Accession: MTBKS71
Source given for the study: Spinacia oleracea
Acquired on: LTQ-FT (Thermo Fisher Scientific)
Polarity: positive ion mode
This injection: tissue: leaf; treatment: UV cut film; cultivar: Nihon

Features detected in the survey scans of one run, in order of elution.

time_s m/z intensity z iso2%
585 614.243 1.0e4 - -
593 350.117 1.4e4 - -
594 1119.728 7.8e3 - -
596 691.041 9.5e3 - -
596 552.840 9.3e3 - -
598 614.264 1.1e4 - -
602 540.613 1.8e4 - -
607 691.006 1.4e4 - -
607 350.117 1.2e4 1 -
607 394.865 9.4e3 - -
607 789.713 9.4e3 - -
607 425.237 7.9e3 - -
609 1118.725 1.1e4 - -
609 789.736 8.2e3 - -
611 691.028 1.1e4 - -
613 350.117 1.1e4 1 -
613 540.948 9.8e3 3 -
615 614.244 9.8e3 - -
615 552.823 7.9e3 - -
617 249.206 7.8e3 - -
619 614.257 1.2e4 - -
621 552.832 1.1e4 - -
623 342.086 1.6e4 - -
623 540.098 1.5e4 - -
623 150.058 1.3e4 - -
623 1105.640 9.0e3 - -
623 394.884 8.8e3 - -
624 379.039 1.6e4 - -
624 789.767 1.1e4 - -
624 394.891 9.1e3 - -
624 252.054 8.8e3 - -
624 1382.051 8.4e3 - -
626 789.779 9.2e3 - -
628 230.990 1.4e4 - -
628 614.292 1.0e4 - -
628 691.074 1.0e4 - -
628 1105.705 8.0e3 - -
628 552.864 8.0e3 - -
630 210.061 1.5e4 - -
630 350.117 1.1e4 - -
630 595.124 8.2e3 2 -
634 906.932 1.8e4 - -
634 614.267 1.4e4 - -
634 691.048 1.3e4 - -
634 552.843 1.1e4 - -
634 425.264 8.4e3 - -
634 502.585 8.0e3 - -
634 460.705 7.7e3 - -
635 210.060 1.3e4 - -
637 230.990 2.3e4 - -
637 691.072 1.4e4 - -
637 614.288 1.3e4 - -
637 552.861 1.2e4 - -
637 460.717 8.8e3 - -
637 425.282 8.3e3 - -
639 620.603 3.2e4 - -
639 210.061 2.3e4 1 -
639 552.853 1.2e4 - -
639 394.900 9.5e3 - -
641 403.097 1.7e4 2 -
641 193.034 9.4e3 - -
643 423.018 3.0e4 - -
643 402.088 2.5e4 - -
643 499.111 1.8e4 2 -
643 595.125 1.6e4 2 -
643 691.138 1.6e4 2 -
643 234.061 1.3e4 - -
643 193.034 1.1e4 - -
644 210.061 2.6e4 1 -
644 542.145 1.6e4 1 -
644 921.390 8.1e3 - -
646 307.084 2.3e4 2 -
646 631.009 1.5e4 - -
648 235.180 2.5e4 - -
648 438.981 2.2e4 1 -
648 801.309 1.1e4 - -
650 789.782 1.1e4 - -
650 614.287 9.6e3 - -
650 552.859 8.1e3 - -
652 691.057 1.4e4 - -
653 350.117 9.3e3 - -
655 437.973 1.8e4 1 -
657 540.948 1.0e4 3 -
657 552.833 8.4e3 - -
659 385.062 3.1e4 1 -
659 769.116 2.2e4 1 11
659 786.143 1.3e4 - -
659 577.089 1.0e4 - -
661 614.270 1.2e4 - -
661 425.269 8.0e3 - -
661 500.049 8.0e3 - -
662 409.020 1.2e4 - -
662 394.894 8.6e3 - -
666 614.238 8.9e3 - -
666 691.012 8.5e3 - -
666 552.815 7.8e3 - -
668 614.257 1.0e4 - -
670 906.431 1.9e4 1 -
670 789.736 7.9e3 - -
672 230.991 1.1e4 - -
